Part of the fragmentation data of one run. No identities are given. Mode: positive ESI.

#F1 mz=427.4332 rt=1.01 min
#peak_mz,Height
339.733,100
395.745,99
394.809,16
413.446,10

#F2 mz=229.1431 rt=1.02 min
#peak_mz,Height
211.112,100
147.079,35
129.071,31
193.069,11
111.099,5
88.072,4
83.114,4
141.099,4
197.019,3
101.132,3

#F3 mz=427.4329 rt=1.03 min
#peak_mz,Height
339.698,100
395.438,84
396.122,34
413.421,9
357.440,8

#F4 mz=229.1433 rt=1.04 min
#peak_mz,Height
211.149,100
147.087,35
129.098,31
193.101,11
111.086,6
83.108,5
88.118,5
141.168,3
197.013,3
184.938,3
101.140,2

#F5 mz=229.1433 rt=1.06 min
#peak_mz,Height
211.126,100
147.076,39
129.084,30
193.109,12
111.080,6
88.119,5
141.118,4
197.028,4
201.057,2
183.028,2

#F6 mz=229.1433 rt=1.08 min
#peak_mz,Height
211.097,100
147.047,33
129.064,31
193.099,11
111.087,6
88.106,5
141.098,5
83.119,4
197.013,3
101.108,2

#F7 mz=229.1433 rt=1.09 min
#peak_mz,Height
211.115,100
147.076,36
129.068,31
193.090,12
111.076,6
88.078,5
141.058,4
83.115,4
196.983,4
101.109,3
184.901,2

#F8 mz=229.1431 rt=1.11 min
#peak_mz,Height
211.117,100
147.082,36
129.082,31
193.108,11
111.110,6
88.114,5
141.098,4
83.106,4
196.984,4
101.120,3
185.064,2

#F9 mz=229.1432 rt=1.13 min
#peak_mz,Height
211.129,100
147.050,36
129.081,30
193.126,13
111.071,5
83.107,4
197.046,3
88.111,3
101.116,3
200.991,2

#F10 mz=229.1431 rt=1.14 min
#peak_mz,Height
211.171,100
147.093,37
129.122,31
193.128,12
111.115,6
141.131,4
197.036,3
183.027,2

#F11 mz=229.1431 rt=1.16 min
#peak_mz,Height
211.164,100
147.080,37
129.098,31
193.160,11
111.090,6
141.114,4
88.126,4
196.979,3
101.134,2
201.004,2

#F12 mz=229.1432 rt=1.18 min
#peak_mz,Height
211.159,100
147.079,40
129.081,33
193.111,12
88.107,5
197.017,4
183.145,3

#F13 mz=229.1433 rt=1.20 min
#peak_mz,Height
211.157,100
147.096,38
129.122,28
193.120,12
111.105,6
88.122,4
141.122,4
197.039,4
101.133,3
201.061,3
183.054,2

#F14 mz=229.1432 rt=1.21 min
#peak_mz,Height
211.141,100
147.078,35
129.120,35
193.129,12
111.096,6
88.106,4
141.147,4
197.122,3

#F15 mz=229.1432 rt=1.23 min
#peak_mz,Height
211.147,100
147.087,39
129.100,32
193.151,11
111.106,6
141.131,5
83.119,4
197.122,3
101.131,3
183.011,2

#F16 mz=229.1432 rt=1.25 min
#peak_mz,Height
211.107,100
147.027,38
129.059,31
193.054,11
111.043,6
88.089,5
197.011,4
141.053,4
83.113,4
101.119,4
183.092,2

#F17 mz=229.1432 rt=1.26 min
#peak_mz,Height
211.180,100
147.106,40
129.098,33
193.136,12
111.109,6
141.139,4
197.068,3
183.044,2

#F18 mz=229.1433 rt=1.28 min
#peak_mz,Height
211.136,100
147.068,35
129.063,30
193.110,11
111.085,5
88.082,4
141.124,3
197.091,3
83.097,3
101.119,2
185.050,2
183.036,2

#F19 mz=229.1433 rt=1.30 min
#peak_mz,Height
211.131,100
147.082,39
129.091,35
193.114,12
111.080,6
88.081,5
83.117,5
141.088,4
197.001,3
101.077,3
183.142,2

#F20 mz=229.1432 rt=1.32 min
#peak_mz,Height
211.157,100
147.067,37
129.084,31
193.093,12
111.075,5
83.085,4
88.103,4
141.070,4
197.030,3
183.121,2

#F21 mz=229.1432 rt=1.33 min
#peak_mz,Height
211.084,100
147.064,39
129.068,32
193.125,13
111.086,6
88.103,4
83.105,4
141.051,3
197.007,3
183.008,2
101.082,2

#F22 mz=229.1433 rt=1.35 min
#peak_mz,Height
211.109,100
147.063,38
129.073,33
193.109,13
111.083,6
141.104,4
88.105,4
196.991,3
185.096,2
201.084,2

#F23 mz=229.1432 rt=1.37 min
#peak_mz,Height
211.135,100
147.094,39
129.113,31
193.107,11
111.093,6
88.125,4
141.149,4
197.078,4
101.136,3
183.066,2

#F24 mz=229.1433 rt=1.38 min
#peak_mz,Height
211.107,100
147.075,37
129.072,33
193.096,12
111.094,6
141.105,5
83.114,4
183.109,3
197.047,3
101.078,2

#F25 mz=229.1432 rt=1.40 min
#peak_mz,Height
211.167,100
147.095,38
129.066,30
193.122,11
111.118,6
141.164,4
197.008,3
185.102,2
183.004,2
101.109,2

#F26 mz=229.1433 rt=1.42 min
#peak_mz,Height
211.139,100
147.087,34
129.074,31
193.114,11
111.080,6
141.098,4
197.062,3
184.858,3
101.117,2

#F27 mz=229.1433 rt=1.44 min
#peak_mz,Height
211.142,100
147.078,37
129.082,32
193.100,11
111.078,6
141.114,4
196.980,3
184.992,2

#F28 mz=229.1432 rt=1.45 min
#peak_mz,Height
211.091,100
147.060,38
129.074,32
193.114,12
111.085,5
88.119,5
141.116,4
83.105,4
197.048,4
101.106,3
201.087,2

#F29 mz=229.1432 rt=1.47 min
#peak_mz,Height
211.110,100
147.049,40
129.086,30
193.139,11
111.072,6
83.110,4
88.121,4
211.763,4
197.044,4
141.115,4
183.087,3

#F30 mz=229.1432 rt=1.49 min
#peak_mz,Height
211.142,100
147.087,39
129.101,33
193.134,14
111.117,5
141.113,4
197.072,3
183.094,3
185.100,2

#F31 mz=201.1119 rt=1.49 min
#peak_mz,Height
183.100,100
129.072,95
111.088,28
169.043,11
157.000,9
147.086,6
101.076,4
155.042,4
172.993,3
165.115,2

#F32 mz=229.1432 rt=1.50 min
#peak_mz,Height
211.144,100
147.079,40
129.055,31
193.073,13
183.020,7
111.073,6
88.115,5
141.125,4
197.060,4
200.981,3
185.046,3
136.989,2

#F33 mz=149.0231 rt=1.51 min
#peak_mz,Height
121.027,100
117.017,67
131.031,48
107.115,8
119.028,6
103.113,4
85.101,3
131.966,2
105.097,2
106.062,2

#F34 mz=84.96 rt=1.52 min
#peak_mz,Height
57.055,100
67.034,72
59.089,3

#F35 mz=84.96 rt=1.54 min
#peak_mz,Height
73.077,100
55.041,42
59.036,29
69.039,22

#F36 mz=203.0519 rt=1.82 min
#peak_mz,Height
143.012,100
185.082,14
83.014,6
112.967,5
135.099,3
80.954,3
167.094,3

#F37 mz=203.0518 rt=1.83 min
#peak_mz,Height
143.081,100
185.037,15
160.161,6
82.946,5
81.065,3
157.051,3

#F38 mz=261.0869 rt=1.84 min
#peak_mz,Height
157.149,100
131.109,32
174.026,31
243.114,13
153.068,10
177.093,6
155.147,5
181.157,5
217.093,5
100.105,5
202.875,4
158.117,4
202.209,3
143.146,2
135.020,2
200.923,2

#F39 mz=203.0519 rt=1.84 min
#peak_mz,Height
143.095,100
185.178,19
171.192,4

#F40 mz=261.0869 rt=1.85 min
#peak_mz,Height
157.130,100
174.027,33
131.111,27
243.103,13
153.095,10
158.110,8
177.076,6
155.180,5
202.910,4
217.153,4
84.108,3
201.018,3
202.176,3
225.006,2
176.098,2

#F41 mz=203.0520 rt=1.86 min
#peak_mz,Height
143.083,100
185.121,19
113.075,13

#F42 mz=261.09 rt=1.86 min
#peak_mz,Height
157.163,100
174.034,28
131.121,28
153.095,12
243.131,10
177.125,8
158.140,7
225.088,7
203.000,6
80.966,4
155.192,4
100.120,4
200.819,3
217.076,3

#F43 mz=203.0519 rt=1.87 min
#peak_mz,Height
143.021,100
184.991,20
131.071,3
159.075,2
113.137,2

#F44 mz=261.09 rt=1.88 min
#peak_mz,Height
157.122,100
131.125,33
174.020,33
225.069,12
243.080,9
153.096,9
202.913,9
80.938,7
158.151,7
200.901,6
155.109,5
177.089,5
181.198,5
217.112,4
112.104,2

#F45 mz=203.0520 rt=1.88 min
#peak_mz,Height
143.114,100
184.991,43
87.971,8
159.036,8
113.148,6
117.037,5

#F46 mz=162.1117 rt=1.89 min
#peak_mz,Height
60.144,100
103.061,76
102.170,22
85.075,6

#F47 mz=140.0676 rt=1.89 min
#peak_mz,Height
96.102,100
81.036,11

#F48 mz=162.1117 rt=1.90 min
#peak_mz,Height
103.064,100
60.084,92
102.217,31
85.080,7

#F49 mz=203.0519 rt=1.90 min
#peak_mz,Height
143.064,100
185.015,43
186.027,15
88.077,9
105.044,7
171.091,6
112.087,5
144.085,4
159.094,3
174.951,3
160.082,2
132.156,2

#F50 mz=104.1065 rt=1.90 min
#peak_mz,Height
60.071,100
86.101,13
85.098,11
87.038,3

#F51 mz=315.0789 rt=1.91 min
#peak_mz,Height
257.153,100
182.054,55
239.117,18
253.139,7
137.161,7
256.188,7
271.137,6
211.102,6
138.072,6
154.044,4
225.123,3
195.049,3
136.100,3
156.068,3
181.174,3
255.170,2

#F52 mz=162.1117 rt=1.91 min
#peak_mz,Height
103.063,100
60.079,89
102.111,23
85.042,7

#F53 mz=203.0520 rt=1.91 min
#peak_mz,Height
142.985,100
185.020,38
185.984,29
88.042,24
160.001,12
117.118,7
129.150,3
121.136,3
159.168,3

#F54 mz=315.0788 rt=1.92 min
#peak_mz,Height
257.127,100
182.055,58
239.131,17
256.172,8
271.164,7
137.158,7
253.179,6
138.067,6
211.083,5
195.072,3
154.045,3
136.087,3
225.098,3
155.963,3
181.114,3
258.068,2

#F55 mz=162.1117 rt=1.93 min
#peak_mz,Height
103.073,100
60.079,86
102.127,30
85.086,7

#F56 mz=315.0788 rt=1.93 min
#peak_mz,Height
257.151,100
182.035,56
239.086,17
271.165,7
256.190,7
137.128,6
138.074,6
253.183,6
211.042,5
154.024,4
195.151,4
136.069,3
225.104,3
156.115,3
181.098,2
255.067,2
258.114,2

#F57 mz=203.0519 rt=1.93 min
#peak_mz,Height
143.038,100
88.049,52
160.062,50
185.174,32
117.083,31
186.115,28
104.951,27
175.135,15
83.053,3
159.110,3
177.180,2
112.102,2

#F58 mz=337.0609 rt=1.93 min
#peak_mz,Height
203.109,100
247.121,91
204.023,72
279.142,68
217.094,67
175.093,23
233.107,21
221.082,13
291.124,13
293.180,13
275.126,7
132.068,7
138.111,7
146.062,4
177.961,4
235.132,4
160.107,4
319.186,3
278.120,3
213.110,3
277.089,2
261.201,2

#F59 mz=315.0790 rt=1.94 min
#peak_mz,Height
257.138,100
182.053,55
239.126,17
137.143,7
271.183,6
253.156,6
256.127,6
138.077,5
211.137,5
154.061,4
258.149,4
225.120,3
195.070,3
136.129,3
181.105,2

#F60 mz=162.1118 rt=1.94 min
#peak_mz,Height
103.089,100
60.064,86
85.056,7

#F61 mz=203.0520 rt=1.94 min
#peak_mz,Height
158.153,100
172.091,80
143.074,69
185.984,28
160.114,28
133.169,26
185.115,20
117.040,17
105.036,13
175.137,7
159.158,4
131.157,3
133.843,3
113.038,2

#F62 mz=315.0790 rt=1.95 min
#peak_mz,Height
257.199,100
182.083,53
239.158,16
271.186,7
256.213,6
138.148,6
137.183,6
253.217,5
211.132,5
195.098,4
154.048,4
136.102,3
225.174,3
156.082,3

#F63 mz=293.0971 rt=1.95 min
#peak_mz,Height
160.335,100
132.212,25
247.126,16

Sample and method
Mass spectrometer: LTQ Orbitrap Velos (Thermo Scientific)
Run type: pooled QC
Title: MetaboLights MTBLS146 - GNPS Pregnancy-Induced Metabolic Phenotype Variations in Maternal Plasma
